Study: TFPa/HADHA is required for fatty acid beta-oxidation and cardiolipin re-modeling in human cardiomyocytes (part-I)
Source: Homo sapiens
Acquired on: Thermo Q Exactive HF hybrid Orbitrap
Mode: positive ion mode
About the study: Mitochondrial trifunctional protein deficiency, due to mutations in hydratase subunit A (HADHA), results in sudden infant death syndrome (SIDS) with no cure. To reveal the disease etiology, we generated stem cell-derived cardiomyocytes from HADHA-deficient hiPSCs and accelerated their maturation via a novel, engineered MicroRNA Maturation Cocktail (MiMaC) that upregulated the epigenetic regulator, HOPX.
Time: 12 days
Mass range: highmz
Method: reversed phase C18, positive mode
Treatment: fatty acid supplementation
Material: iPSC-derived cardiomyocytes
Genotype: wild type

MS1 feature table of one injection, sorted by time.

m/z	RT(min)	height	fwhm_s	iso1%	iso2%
1803.845	5.87	8.9e4	2	-	-
1839.848	5.87	7.8e4	3	-	-
1521.599	5.87	6.4e4	3	96	-
1496.577	5.87	6.3e4	2	133	-
1612.154	5.88	3.0e5	6	128	67
1415.001	5.88	2.6e5	3	80	-
1583.183	5.88	1.8e5	4	-	-
1842.865	5.88	1.8e5	3	-	-
1611.243	5.88	1.3e5	3	-	-
1476.575	5.88	1.3e5	3	68	-
1465.585	5.88	1.3e5	3	-	-
1897.366	5.88	1.2e5	4	75	-
1815.849	5.88	1.1e5	2	165	-
1920.882	5.88	1.0e5	4	-	-
1460.117	5.88	1.0e5	3	-	-
1466.082	5.88	8.2e4	2	-	-
1380.870	5.88	7.4e4	4	-	-
1443.095	5.88	5.2e4	2	-	-
1676.257	5.89	3.5e5	4	114	52
1529.201	5.89	2.4e5	3	-	-
1501.590	5.89	2.0e5	4	68	-
1886.370	5.89	1.5e5	5	114	-
1624.225	5.89	1.1e5	3	-	-
1510.587	5.89	1.0e5	3	97	55
1606.181	5.89	7.8e4	2	-	-
1499.596	5.89	7.8e4	4	-	-
1922.880	5.90	1.4e5	2	-	-
1840.860	5.90	1.3e5	3	217	-
1910.882	5.90	1.1e5	3	-	-
1843.359	5.90	9.8e4	3	-	-
1455.199	5.90	3.2e5	1	-	-
1900.888	5.90	2.9e5	5	-	-
1900.379	5.90	2.8e5	5	116	-
1543.100	5.90	2.7e5	2	-	-
1454.304	5.90	2.6e5	2	-	-
1597.255	5.90	2.5e5	3	109	45
1504.396	5.90	2.5e5	2	98	-
1650.234	5.90	2.5e5	4	132	73
1500.148	5.90	2.4e5	4	-	-
1887.876	5.90	2.1e5	4	-	-
1889.378	5.90	1.8e5	3	-	-
1379.868	5.90	1.8e5	3	-	-
1881.874	5.90	1.7e5	4	-	-
1434.104	5.90	1.4e5	6	-	-
1535.598	5.90	1.3e5	3	-	-
1619.202	5.90	1.2e5	3	-	-
1914.378	5.90	1.2e5	1	-	-
1571.238	5.90	1.1e5	3	128	-
1352.838	5.90	9.9e4	2	-	-
1870.895	5.90	9.9e4	2	-	-
1239.826	5.90	8.6e4	3	37	-
1830.366	5.90	7.6e4	3	128	-
1535.152	5.91	2.4e5	2	-	-
1329.863	5.91	2.0e5	4	-	-
1854.865	5.91	1.9e5	5	144	-
1490.596	5.91	1.6e5	4	84	-
1524.606	5.91	1.3e5	4	-	-
1923.370	5.91	1.3e5	4	-	-
1625.225	5.91	1.2e5	4	-	-
1572.136	5.92	9.6e4	4	-	-
1869.375	5.93	1.4e5	4	-	-
1872.391	5.93	7.3e4	3	195	-
1901.886	5.93	4.3e5	4	133	106
1878.866	5.93	4.2e5	3	144	-
1618.210	5.93	4.0e5	3	-	-
1893.380	5.93	3.9e5	3	31	71
1378.859	5.93	3.8e5	6	-	-
1890.370	5.93	3.8e5	2	143	-
1526.591	5.93	3.7e5	4	72	63
1515.586	5.93	3.7e5	3	59	28
1487.183	5.93	3.7e5	4	124	-
1515.325	5.93	3.7e5	2	-	-
1514.372	5.93	3.3e5	2	75	-
1915.389	5.93	3.0e5	3	108	77
1882.382	5.93	2.9e5	2	42	67
1911.883	5.93	2.7e5	2	-	-
1888.873	5.93	2.7e5	2	89	-
1913.368	5.93	2.6e5	3	-	-
1922.385	5.93	2.5e5	3	-	-
1913.877	5.93	2.5e5	4	107	-
1520.617	5.93	2.2e5	4	171	-
1884.896	5.93	2.2e5	3	75	-
1514.582	5.93	2.1e5	2	-	-
1539.599	5.93	2.1e5	2	65	69
1503.603	5.93	2.0e5	3	102	-
1914.412	5.93	2.0e5	3	-	-
1586.135	5.93	1.8e5	5	-	-
1926.890	5.93	1.8e5	2	-	-
1330.861	5.93	1.8e5	4	-	-
1898.874	5.93	1.7e5	2	131	-
1929.384	5.93	1.7e5	2	-	-
1919.907	5.93	1.7e5	4	125	-
1925.373	5.93	1.5e5	2	-	-
1620.156	5.93	1.4e5	3	105	-
1869.878	5.93	1.3e5	8	42	-
1537.592	5.93	1.2e5	3	-	-
1523.587	5.93	1.2e5	6	-	-
1351.841	5.93	1.2e5	2	-	-
1531.612	5.94	2.9e5	3	-	-
1547.250	5.94	2.7e5	2	-	-
